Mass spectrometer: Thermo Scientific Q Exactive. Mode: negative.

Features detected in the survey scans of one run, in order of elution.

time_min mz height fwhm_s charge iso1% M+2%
9.49 204.913 4.9e4 20 - - -
9.49 206.950 3.7e4 17 - - -
9.51 219.077 1.1e5 16 - - -
9.51 180.926 9.1e4 21 - - -
9.51 118.969 6.0e4 52 - - -
9.51 246.898 5.1e4 18 - - -
9.53 95.025 1.1e5 264 - - -
9.53 98.025 1.0e5 484 - - -
9.53 183.102 8.1e4 109 - - -
9.53 174.056 6.6e4 24 - - -
9.53 158.939 5.9e4 11 - - -
9.53 150.017 5.0e4 10 - - -
9.53 123.056 3.8e4 11 - - -
9.56 106.041 2.8e5 11 - - -
9.56 143.071 1.9e5 178 - - -
9.56 130.066 1.6e5 7 - - -
9.56 130.108 1.3e5 6 - - -
9.56 109.041 1.2e5 133 - - -
9.56 107.036 5.4e4 21 - - -
9.56 134.024 4.1e4 18 - - -
9.58 130.065 1.8e5 7 - - -
9.58 138.988 7.9e4 18 - - -
9.58 248.024 6.8e4 18 - - -
9.58 163.040 5.0e4 14 - - -
9.58 248.057 4.5e4 8 - - -
9.58 198.075 4.4e4 13 - - -
9.58 288.155 4.2e4 30 - - -
9.58 267.233 4.1e4 21 - - -
9.60 214.070 2.3e5 15 - - -
9.60 252.083 1.9e5 15 - - -
9.60 317.102 1.8e5 10 - - -
9.60 268.122 1.8e5 13 - - -
9.60 228.064 1.5e5 17 - - -
9.60 297.243 8.5e4 17 - - -
9.60 235.072 8.0e4 17 - - -
9.60 115.921 6.8e4 11 - - -
9.60 250.112 6.7e4 13 - - -
9.60 192.105 5.0e4 11 - - -
9.60 389.128 4.5e4 13 - - -
9.60 190.108 4.3e4 6 - - -
